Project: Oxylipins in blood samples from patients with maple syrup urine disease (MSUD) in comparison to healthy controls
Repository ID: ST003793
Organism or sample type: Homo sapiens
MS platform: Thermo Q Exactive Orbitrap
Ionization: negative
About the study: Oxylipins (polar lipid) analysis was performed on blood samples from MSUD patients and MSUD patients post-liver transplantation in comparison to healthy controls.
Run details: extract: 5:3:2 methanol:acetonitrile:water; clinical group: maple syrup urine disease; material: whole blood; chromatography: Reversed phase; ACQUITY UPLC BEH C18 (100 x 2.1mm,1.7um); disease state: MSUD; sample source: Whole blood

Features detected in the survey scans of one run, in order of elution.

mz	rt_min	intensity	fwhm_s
754.503	5.82	7.1e4	5
756.519	5.82	6.4e4	8
577.485	5.82	5.0e4	8
778.503	5.82	4.4e4	6
269.249	5.82	1.5e5	3
564.344	5.83	2.6e5	3
691.504	5.85	9.8e4	3
782.534	5.85	6.2e4	6
717.519	5.86	8.6e4	3
555.442	5.86	5.8e4	3
605.406	5.87	7.9e4	3
591.391	5.87	4.4e4	3
391.307	5.88	3.8e5	3
557.458	5.88	1.9e5	3
567.536	5.88	1.4e5	2
309.280	5.88	8.4e4	3
329.270	5.88	6.5e4	3
745.551	5.90	1.9e5	2
409.311	5.90	1.9e5	2
719.535	5.90	1.9e5	2
774.530	5.90	5.6e4	3
559.474	5.90	4.6e4	3
736.493	5.91	4.7e4	3
762.508	5.92	1.1e5	3
738.509	5.94	6.6e4	4
311.296	5.94	4.8e4	3
764.524	5.94	5.9e4	4
747.567	5.95	6.3e4	3
740.524	5.96	4.7e4	3
748.529	5.97	7.8e4	3
722.514	5.97	6.8e4	3
766.540	5.99	5.3e4	4
742.540	5.99	4.8e4	4
339.327	5.99	3.9e4	3
716.524	6.00	8.3e4	4
750.545	6.01	1.6e5	3
776.561	6.01	4.0e4	4
367.358	6.04	7.6e4	3
115.919	6.06	7.2e4	6
116.927	6.17	5.7e4	12
693.451	6.20	7.4e4	3
719.466	6.21	1.3e5	3
669.451	6.22	5.6e4	3
695.466	6.22	4.2e5	4
721.482	6.22	1.6e5	3
645.451	6.24	5.2e4	3
697.482	6.25	3.3e5	4
747.498	6.25	4.0e4	3
723.498	6.28	2.1e5	4
782.498	6.30	1.1e5	4
707.503	6.30	4.1e4	4
699.497	6.31	2.8e5	4
784.513	6.31	8.0e4	4
725.511	6.32	4.7e4	5
116.927	6.34	6.0e4	13
760.514	6.38	7.4e4	6
701.513	6.38	7.0e4	3
127.050	6.40	4.0e4	16
786.530	6.41	4.0e5	5
788.545	6.50	4.5e5	5
127.050	6.52	4.7e4	7
127.050	6.57	4.3e4	3
127.050	6.61	4.0e4	3
127.050	6.89	4.1e4	5
116.927	6.90	1.1e5	33
